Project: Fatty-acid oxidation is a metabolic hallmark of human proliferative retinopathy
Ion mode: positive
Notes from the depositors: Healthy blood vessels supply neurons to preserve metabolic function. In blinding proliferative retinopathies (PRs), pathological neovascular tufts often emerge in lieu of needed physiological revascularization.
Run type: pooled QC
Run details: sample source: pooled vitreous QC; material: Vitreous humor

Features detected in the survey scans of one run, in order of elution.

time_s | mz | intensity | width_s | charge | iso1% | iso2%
216 | 325.249 | 1.8e5 | 16 | 1 | 21 | -
217 | 345.111 | 2.6e5 | 16 | 1 | 16 | -
218 | 114.055 | 2.9e5 | 13 | - | - | -
219 | 570.459 | 1.9e5 | 26 | - | - | -
219 | 114.092 | 1.6e6 | 14 | 1 | 7 | -
219 | 229.083 | 6.3e5 | 17 | 1 | 12 | -
219 | 133.050 | 5.2e5 | 17 | - | - | -
219 | 157.061 | 2.2e5 | 18 | - | - | -
219 | 156.102 | 1.6e5 | 17 | - | - | -
219 | 123.081 | 1.2e5 | 6 | - | - | -
219 | 351.067 | 8.2e4 | 17 | - | - | -
220 | 74.060 | 9.4e5 | 13 | 1 | 3 | -
220 | 211.072 | 3.2e5 | 17 | - | - | -
220 | 140.996 | 1.5e5 | 47 | - | - | -
220 | 323.151 | 1.0e5 | 14 | - | - | -
220 | 269.075 | 9.9e4 | 15 | - | - | -
220 | 112.076 | 9.2e4 | 15 | - | - | -
220 | 366.068 | 9.8e5 | 3 | - | - | -
220 | 324.147 | 3.8e5 | 14 | - | - | -
220 | 368.083 | 2.3e5 | 2 | - | - | -
220 | 384.078 | 9.2e4 | 3 | - | - | -
222 | 651.148 | 7.6e5 | 14 | 1 | 43 | 30
222 | 669.182 | 4.2e5 | 14 | 1 | 36 | -
222 | 248.096 | 2.1e5 | 15 | - | - | -
222 | 156.077 | 1.7e5 | 18 | - | - | -
222 | 115.039 | 3.6e5 | 18 | - | - | -
222 | 614.183 | 1.8e5 | 14 | - | - | -
222 | 181.061 | 1.1e5 | 18 | - | - | -
222 | 323.223 | 9.2e4 | 16 | - | - | -
223 | 330.103 | 8.2e4 | 17 | - | - | -
223 | 359.244 | 8.9e4 | 16 | - | - | -
224 | 263.077 | 8.7e4 | 25 | - | - | -
225 | 97.029 | 2.5e5 | 33 | - | - | -
225 | 556.444 | 1.5e5 | 27 | - | - | -
225 | 137.046 | 1.1e5 | 16 | - | - | -
225 | 245.983 | 1.0e5 | 51 | - | - | -
225 | 123.080 | 9.4e4 | 3 | - | - | -
226 | 197.129 | 2.9e5 | 13 | - | - | -
226 | 482.407 | 1.6e5 | 39 | 1 | 24 | -
226 | 307.112 | 8.5e5 | 10 | 1 | 12 | -
226 | 197.989 | 5.2e5 | 74 | - | - | -
226 | 167.057 | 4.7e5 | 13 | - | - | -
227 | 214.085 | 9.4e4 | 25 | - | - | -
228 | 153.041 | 5.4e5 | 14 | 1 | 6 | -
228 | 200.989 | 4.0e5 | 73 | - | - | -
228 | 129.066 | 1.8e5 | 13 | - | - | -
229 | 116.071 | 2.2e5 | 9 | - | - | -
229 | 206.103 | 8.4e4 | 14 | - | - | -
230 | 262.093 | 1.0e5 | 15 | - | - | -
232 | 347.088 | 2.6e5 | 14 | 1 | 19 | -
232 | 132.066 | 2.6e5 | 9 | - | - | -
232 | 540.449 | 1.1e5 | 38 | - | - | -
232 | 295.119 | 1.1e5 | 11 | - | - | -
233 | 366.068 | 7.8e5 | 2 | - | - | -
233 | 123.056 | 7.6e5 | 9 | 1 | 7 | -
233 | 90.055 | 5.5e5 | 10 | - | - | -
233 | 296.116 | 3.5e5 | 10 | 1 | 10 | -
233 | 169.098 | 2.5e5 | 10 | - | - | -
233 | 144.066 | 2.2e5 | 14 | - | - | -
234 | 526.433 | 1.6e5 | 40 | - | - | -
234 | 302.072 | 2.2e5 | 9 | - | - | -
235 | 162.076 | 2.1e5 | 13 | - | - | -
235 | 628.501 | 1.0e5 | 36 | 1 | 38 | -
235 | 171.088 | 9.1e4 | 13 | - | - | -
236 | 199.108 | 5.4e5 | 10 | - | - | -
236 | 126.055 | 1.1e5 | 16 | - | - | -
237 | 241.094 | 4.0e5 | 11 | - | - | -
237 | 183.052 | 1.8e5 | 15 | - | - | -
237 | 199.083 | 8.8e4 | 15 | - | - | -
237 | 174.113 | 8.4e4 | 10 | - | - | -
237 | 124.087 | 1.1e6 | 57 | - | - | -
237 | 336.054 | 1.5e5 | 59 | - | - | -
237 | 206.139 | 9.6e4 | 9 | - | - | -
238 | 224.067 | 1.1e5 | 11 | - | - | -
238 | 614.486 | 2.5e5 | 25 | 1 | 40 | -
239 | 173.079 | 1.5e5 | 12 | - | - | -
240 | 133.086 | 2.1e5 | 13 | - | - | -
240 | 130.087 | 2.1e5 | 14 | - | - | -
240 | 185.129 | 1.6e5 | 9 | - | - | -
241 | 168.123 | 1.3e5 | 12 | - | - | -
241 | 125.091 | 8.0e4 | 44 | - | - | -
241 | 89.060 | 5.9e5 | 13 | 1 | 5 | -
241 | 185.104 | 8.9e4 | 17 | - | - | -
241 | 214.086 | 8.3e4 | 5 | - | - | -
242 | 341.998 | 4.8e5 | 25 | 1 | 16 | 12
242 | 213.099 | 2.8e5 | 23 | - | - | -
242 | 134.060 | 8.6e4 | 15 | - | - | -
242 | 264.021 | 1.1e5 | 26 | - | - | -
243 | 185.083 | 4.5e5 | 7 | 1 | 11 | -
243 | 250.094 | 1.9e5 | 9 | - | - | -
243 | 600.470 | 1.7e5 | 22 | 1 | 37 | -
243 | 257.956 | 1.5e5 | 28 | - | - | -
243 | 260.956 | 1.2e5 | 24 | - | - | -
243 | 447.207 | 9.3e4 | 8 | - | - | -
244 | 288.951 | 1.9e5 | 26 | - | - | -
244 | 258.055 | 1.1e5 | 10 | - | - | -
244 | 147.066 | 1.0e5 | 18 | - | - | -
245 | 151.168 | 6.9e5 | 10 | 1 | 7 | -
245 | 245.069 | 8.1e4 | 14 | - | - | -
245 | 146.064 | 3.3e5 | 7 | - | - | -
